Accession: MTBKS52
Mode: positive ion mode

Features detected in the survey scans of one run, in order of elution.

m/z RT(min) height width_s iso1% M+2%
680.678 16.05 4.7e1 4 - -
702.688 16.05 4.5e1 4 - -
659.628 16.05 4.1e1 5 - -
492.443 16.05 3.2e1 5 - -
145.952 16.05 2.2e1 6 - -
355.277 16.05 2.1e1 5 - -
384.339 16.05 2.0e1 5 - -
499.509 16.05 1.9e1 4 - -
585.609 16.05 1.5e1 3 - -
101.009 16.05 1.2e1 7 - -
589.539 16.06 5.7e1 29 - -
617.576 16.06 5.5e1 16 - -
549.510 16.06 4.4e1 6 - -
675.651 16.06 3.6e1 6 - -
696.630 16.06 3.2e1 4 - -
566.886 16.06 2.8e1 9 - -
619.595 16.07 6.1e1 8 - -
143.960 16.07 5.5e1 14 - -
651.650 16.07 5.4e1 9 - -
338.336 16.07 5.3e1 4 - -
111.518 16.07 4.4e1 11 - -
639.642 16.07 4.0e1 6 - -
615.552 16.07 3.6e1 5 - -
186.979 16.07 2.5e1 4 - -
743.733 16.07 1.3e1 5 - -
551.530 16.07 6.9e1 8 - -
670.618 16.07 4.7e1 22 - -
684.628 16.07 4.3e1 3 - -
140.989 16.07 3.4e1 6 - -
504.445 16.07 3.1e1 3 - -
728.687 16.07 3.0e1 4 - -
507.473 16.07 2.6e1 8 - -
497.496 16.07 2.4e1 6 - -
485.488 16.07 1.5e1 5 - -
623.629 16.08 5.6e1 5 - -
670.629 16.08 5.1e1 6 - -
430.915 16.08 3.9e1 9 - -
561.510 16.08 3.8e1 8 - -
732.733 16.08 3.0e1 5 - -
487.372 16.08 3.0e1 9 - -
530.462 16.08 2.7e1 4 - -
720.720 16.08 2.7e1 3 - -
717.682 16.08 2.1e1 6 - -
393.295 16.08 1.9e1 7 - -
505.459 16.08 1.7e1 7 - -
526.525 16.09 7.2e1 8 - -
674.647 16.09 6.8e1 7 - -
614.556 16.09 6.7e1 29 - -
141.982 16.09 2.8e1 3 - -
399.308 16.09 2.2e1 5 - -
520.481 16.10 6.8e1 21 - -
600.555 16.10 5.5e1 5 - -
541.549 16.10 4.6e1 11 - -
718.705 16.10 4.1e1 7 - -
714.675 16.10 3.8e1 7 - -
511.497 16.10 3.6e1 10 - -
458.463 16.10 2.5e1 4 - -
493.448 16.10 2.1e1 6 - -
142.991 16.10 1.7e1 6 - -
170.093 16.10 1.7e1 4 - -
491.421 16.10 1.4e1 6 - -
712.664 16.11 3.3e1 9 - -
103.956 16.11 3.0e1 24 - -
486.492 16.11 2.7e1 5 - -
754.711 16.11 1.9e1 6 - -
556.566 16.12 4.7e1 5 - -
643.594 16.12 3.9e1 8 - -
679.674 16.12 3.7e1 4 - -
640.670 16.12 2.9e1 7 - -
478.434 16.12 2.9e1 3 - -
149.935 16.12 1.7e1 8 - -
591.568 16.13 6.9e1 3 - -
482.461 16.13 4.6e1 7 46 -
706.709 16.13 4.6e1 8 - -
535.501 16.13 4.3e1 5 - -
645.612 16.13 4.3e1 3 - -
685.625 16.13 3.2e1 5 - -
112.518 16.13 2.0e1 5 - -
627.550 16.13 2.0e1 4 - -
186.144 16.13 1.7e1 7 - -
631.591 16.13 5.5e1 17 - -
649.643 16.13 5.4e1 7 - -
628.583 16.13 5.4e1 4 - -
570.593 16.13 4.7e1 10 - -
651.639 16.13 4.7e1 13 - -
572.514 16.13 4.6e1 3 - -
413.268 16.13 4.4e1 3 - -
714.686 16.13 3.6e1 7 - -
407.331 16.13 3.4e1 8 - -
514.527 16.13 3.2e1 7 - -
766.725 16.13 1.9e1 4 - -
141.955 16.13 1.2e1 5 - -
621.614 16.14 5.7e1 9 - -
659.616 16.14 5.2e1 6 - -
184.983 16.14 5.0e1 7 - -
656.599 16.14 4.7e1 6 - -
601.534 16.14 3.4e1 3 - -
699.656 16.14 2.2e1 5 - -
102.086 16.14 2.2e1 4 - -
339.336 16.14 1.6e1 4 - -
469.935 16.14 1.5e1 4 - -
440.412 16.14 1.4e1 6 - -
171.150 16.14 1.1e1 7 - -
512.513 16.15 6.4e1 28 - -
265.961 16.15 4.6e1 4 - -
558.492 16.15 3.5e1 6 - -
468.450 16.15 2.8e1 13 - -
676.665 16.16 7.5e1 14 - -
664.675 16.16 6.0e1 6 - -
498.495 16.16 5.4e1 14 - -
700.657 16.16 4.4e1 22 - -
745.711 16.16 1.5e1 3 - -
508.485 16.17 6.7e1 18 - -
603.562 16.17 5.7e1 12 - -
528.539 16.17 3.5e1 10 - -
599.516 16.17 3.3e1 3 - -
654.628 16.18 6.2e1 5 - -
569.583 16.18 4.7e1 8 - -
484.489 16.18 4.3e1 5 - -
612.547 16.18 3.8e1 4 - -
507.462 16.18 3.0e1 3 - -
760.739 16.18 2.3e1 3 - -
657.600 16.18 4.5e1 6 - -
555.555 16.18 4.3e1 4 - -
523.498 16.18 4.3e1 27 - -
506.471 16.18 3.7e1 8 - -
557.482 16.18 2.7e1 7 - -
619.585 16.19 6.6e1 4 - -
158.963 16.19 6.3e1 8 - -
338.340 16.19 4.9e1 4 - -
693.693 16.19 2.7e1 6 - -
756.717 16.19 2.1e1 12 - -
504.454 16.19 2.0e1 8 - -
182.965 16.19 1.9e1 5 - -
645.597 16.20 5.2e1 11 - -
611.629 16.20 3.6e1 6 - -
587.539 16.20 3.2e1 4 - -
584.609 16.20 3.0e1 4 - -
719.724 16.20 2.5e1 4 - -
399.313 16.20 2.5e1 4 - -
129.988 16.20 2.5e1 11 - -
545.477 16.20 2.2e1 6 - -
516.441 16.20 1.9e1 5 - -
102.074 16.20 1.7e1 3 - -
605.901 16.20 1.7e1 6 - -
142.990 16.20 1.5e1 3 - -
591.564 16.21 6.4e1 5 - -
565.544 16.21 6.0e1 6 - -
537.510 16.21 4.7e1 10 - -
265.964 16.21 4.6e1 3 - -
532.476 16.21 4.3e1 7 - -
629.580 16.21 3.9e1 10 - -
362.927 16.21 3.7e1 9 - -
718.717 16.21 3.1e1 4 - -
623.621 16.22 6.1e1 7 - -
496.485 16.22 5.8e1 15 - -
494.463 16.22 4.1e1 4 - -
601.544 16.22 4.0e1 6 - -
766.740 16.22 1.5e1 4 - -
339.341 16.22 1.4e1 4 - -
577.542 16.23 6.5e1 31 - -
672.641 16.23 6.3e1 4 - -
656.617 16.23 5.3e1 4 - -
542.560 16.23 4.4e1 7 - -
157.083 16.23 3.6e1 25 - -
498.885 16.23 2.6e1 3 - -
136.021 16.23 2.1e1 9 - -
553.546 16.24 6.1e1 19 - -
665.666 16.24 4.8e1 9 - -
434.326 16.24 3.6e1 6 - -
730.689 16.24 3.2e1 3 - -
480.444 16.24 3.1e1 4 - -
569.574 16.24 5.1e1 3 - -
518.448 16.24 3.7e1 4 - -
716.685 16.24 3.5e1 5 - -
427.317 16.24 2.4e1 4 - -
627.636 16.24 2.2e1 4 - -
147.936 16.24 1.5e1 6 - -
149.930 16.24 1.4e1 5 - -
649.632 16.25 5.6e1 10 - -
555.560 16.25 4.2e1 6 - -
698.654 16.25 3.4e1 4 - -
472.487 16.25 2.2e1 9 - -
499.499 16.25 2.2e1 8 - -
711.626 16.25 1.9e1 3 - -
112.516 16.25 1.4e1 4 - -
686.644 16.26 6.2e1 15 - -
265.962 16.26 6.0e1 7 - -
628.578 16.26 5.6e1 8 - -
586.533 16.26 5.1e1 10 - -
556.567 16.26 4.8e1 5 - -
514.529 16.26 3.7e1 4 - -
478.440 16.26 2.0e1 5 - -
186.141 16.26 1.6e1 7 - -
638.654 16.27 7.1e1 3 - -
574.519 16.27 6.7e1 6 - -
617.578 16.27 5.2e1 11 - -
506.464 16.27 4.4e1 7 - -
547.501 16.27 3.2e1 4 - -
483.482 16.27 1.7e1 4 - -
421.330 16.27 1.5e1 9 - -
534.499 16.28 7.0e1 18 - -
525.518 16.28 6.6e1 18 - -
668.602 16.28 4.2e1 8 - -
184.985 16.28 4.2e1 9 - -
699.655 16.28 3.9e1 5 - -
498.893 16.28 3.5e1 3 - -
651.660 16.28 3.5e1 4 - -
712.665 16.28 3.2e1 6 - -
634.148 16.28 2.3e1 4 - -
716.699 16.29 3.9e1 5 - -
504.464 16.29 3.0e1 4 - -
500.517 16.29 3.0e1 5 - -
571.496 16.29 2.7e1 11 - -
485.366 16.29 2.1e1 2 - -
619.422 16.29 1.5e1 4 - -
560.507 16.29 6.0e1 3 - -
575.529 16.29 5.5e1 8 - -
663.648 16.29 4.9e1 8 - -
700.668 16.29 4.3e1 9 - -
613.547 16.29 3.6e1 4 - -
571.605 16.29 1.6e1 4 - -
304.969 16.29 1.4e1 6 - -
565.536 16.30 6.8e1 4 - -
496.494 16.30 4.7e1 4 - -
601.539 16.30 4.3e1 10 - -
558.497 16.30 4.2e1 5 - -
694.700 16.30 3.9e1 4 - -
669.603 16.30 3.0e1 12 - -
586.526 16.31 5.1e1 8 - -
514.521 16.31 3.7e1 6 - -
497.485 16.31 3.3e1 13 - -
710.656 16.31 2.9e1 5 - -
341.256 16.31 2.1e1 5 - -
515.542 16.31 1.1e1 5 - -
652.662 16.32 7.4e1 10 - -
563.520 16.32 6.2e1 8 - -
642.586 16.32 5.4e1 5 - -
527.530 16.32 3.7e1 27 - -
702.858 16.32 2.0e1 10 - -
574.531 16.33 7.4e1 6 - -
551.526 16.33 5.8e1 13 - -
647.617 16.33 5.4e1 9 - -
706.708 16.33 5.2e1 10 - -
482.466 16.33 3.6e1 7 - -
140.994 16.33 2.5e1 7 - -
529.418 16.33 2.1e1 7 - -
614.547 16.34 6.5e1 3 - -
623.612 16.34 5.5e1 4 - -
637.644 16.34 5.2e1 6 - -
605.893 16.34 2.1e1 6 - -
186.151 16.34 1.8e1 6 - -
583.599 16.35 5.1e1 4 - -
742.709 16.35 2.1e1 8 - -
567.552 16.35 6.9e1 7 - -
635.621 16.35 6.4e1 11 - -
672.634 16.35 5.7e1 7 68 -
484.487 16.35 3.4e1 5 - -
640.566 16.35 3.1e1 7 - -
486.496 16.35 2.5e1 11 - -
516.443 16.35 2.0e1 5 - -
483.463 16.35 1.8e1 7 - -
341.260 16.35 1.6e1 3 - -
678.679 16.36 6.3e1 4 - -
525.514 16.36 4.4e1 7 - -
665.661 16.36 4.0e1 2 - -
541.548 16.36 3.4e1 7 - -
507.463 16.36 2.9e1 8 - -
492.456 16.36 2.7e1 11 - -
265.960 16.37 7.1e1 5 - -
567.564 16.37 6.4e1 5 - -
645.602 16.37 5.5e1 8 - -
639.652 16.37 4.2e1 9 - -
129.988 16.37 3.4e1 7 - -
585.514 16.37 2.7e1 5 - -
456.443 16.37 1.5e1 3 - -
629.569 16.38 5.3e1 12 - -
498.503 16.38 5.1e1 11 - -
667.678 16.38 3.7e1 4 - -
549.509 16.38 3.7e1 2 - -
881.619 16.38 2.5e1 5 - -
724.680 16.38 2.5e1 4 - -
773.772 16.38 1.9e1 4 - -
581.576 16.39 6.8e1 6 - -
575.521 16.39 4.5e1 4 - -
612.542 16.39 3.3e1 4 - -
518.469 16.39 3.3e1 15 - -
500.507 16.39 3.0e1 7 - -
730.709 16.39 2.9e1 3 - -
565.545 16.40 6.6e1 6 - -
508.484 16.40 5.5e1 7 - -
112.016 16.40 5.0e1 10 - -
542.556 16.40 4.6e1 8 - -
556.569 16.40 4.3e1 5 - -
587.525 16.40 4.1e1 8 - -
506.469 16.40 4.1e1 13 - -
698.650 16.40 3.9e1 11 - -
514.532 16.40 3.3e1 8 - -
685.628 16.40 3.0e1 8 - -
598.627 16.40 3.0e1 6 - -
876.659 16.40 1.2e1 5 - -
595.592 16.40 7.0e1 12 - -
579.551 16.40 6.9e1 5 - -
603.552 16.40 6.6e1 14 - -
690.675 16.40 5.8e1 3 - -
570.589 16.40 4.8e1 8 - -
146.980 16.40 4.8e1 23 - -
682.640 16.40 3.5e1 3 - -
399.297 16.40 3.3e1 4 - -
505.439 16.40 1.9e1 4 - -
676.657 16.41 7.4e1 6 45 -
581.566 16.41 6.4e1 3 - -
651.654 16.41 5.9e1 7 - -
700.660 16.41 4.1e1 7 - -
626.564 16.41 4.0e1 5 - -
511.498 16.41 3.7e1 6 - -
145.961 16.41 1.5e1 5 - -
755.674 16.41 1.2e1 4 - -
633.598 16.42 7.5e1 12 - -
561.503 16.42 3.3e1 4 - -
470.463 16.42 3.3e1 12 - -
338.334 16.42 3.0e1 3 - -
407.329 16.42 2.8e1 4 - -
545.470 16.42 2.4e1 5 - -
697.641 16.42 2.3e1 5 - -
737.762 16.42 1.3e1 6 - -
628.574 16.43 6.0e1 5 - -
430.907 16.43 5.7e1 4 - -
611.623 16.43 3.8e1 3 - -
357.263 16.43 1.9e1 3 - -
313.236 16.43 1.7e1 3 - -
113.014 16.43 1.4e1 3 - -
660.630 16.44 7.5e1 10 - -
605.573 16.44 6.6e1 5 - -
690.683 16.44 6.3e1 3 - -
629.572 16.44 4.2e1 3 - -
103.957 16.44 3.1e1 35 - -
495.464 16.44 2.4e1 9 - -
727.693 16.44 1.6e1 4 - -
143.072 16.44 1.6e1 4 - -
452.413 16.44 1.6e1 6 - -
588.548 16.45 7.3e1 6 - -
546.495 16.45 5.7e1 12 - -
565.540 16.45 5.6e1 10 - -
642.586 16.45 5.6e1 5 - -
677.646 16.45 5.4e1 6 - -
484.484 16.45 4.3e1 4 - -
494.461 16.45 3.9e1 6 - -
528.535 16.45 3.7e1 8 - -
482.468 16.45 3.1e1 6 - -
625.657 16.45 3.0e1 5 - -
140.997 16.45 2.2e1 3 - -
661.627 16.46 5.8e1 14 - -
496.475 16.46 5.2e1 9 - -
537.510 16.46 5.1e1 14 - -
712.665 16.46 3.5e1 7 - -
184.984 16.46 3.0e1 5 - -
313.227 16.46 2.1e1 7 - -
623.619 16.46 7.5e1 7 - -
656.616 16.46 6.4e1 5 - -
492.449 16.46 2.3e1 3 - -
760.753 16.46 1.9e1 7 - -
1199.760 16.46 1.6e1 2 - -
414.265 16.46 1.3e1 6 - -
586.529 16.47 5.2e1 5 - -
508.490 16.47 5.1e1 5 - -
496.483 16.47 4.3e1 9 - -
436.375 16.47 1.3e1 4 - -
142.100 16.47 1.2e1 5 - -
674.644 16.48 7.2e1 19 - -
680.673 16.48 5.2e1 9 - -
535.492 16.48 3.7e1 4 - -
547.487 16.48 3.4e1 4 - -
730.711 16.48 2.4e1 6 - -
401.930 16.48 2.3e1 6 - -
522.495 16.49 7.2e1 26 - -
631.580 16.49 6.1e1 21 - -
692.692 16.49 4.9e1 4 - -
362.924 16.49 4.3e1 6 - -
558.492 16.49 3.9e1 8 - -
399.306 16.49 3.4e1 4 - -
338.343 16.49 3.4e1 11 - -
485.348 16.49 2.2e1 3 - -
528.423 16.49 1.4e1 7 - -
469.448 16.49 1.2e1 6 - -
534.500 16.50 6.4e1 5 - -
689.654 16.50 4.6e1 4 - -
525.510 16.50 4.0e1 4 - -
669.603 16.50 2.9e1 7 - -
170.097 16.50 1.4e1 5 - -
747.744 16.50 1.2e1 4 - -
555.555 16.51 5.5e1 6 - -
666.680 16.51 4.9e1 4 - -
657.594 16.51 4.9e1 6 - -
583.592 16.51 4.5e1 6 - -
146.981 16.51 4.5e1 15 - -
530.452 16.51 2.3e1 3 - -
519.458 16.51 2.2e1 5 - -
186.147 16.51 2.2e1 6 - -
105.951 16.51 1.1e1 9 - -
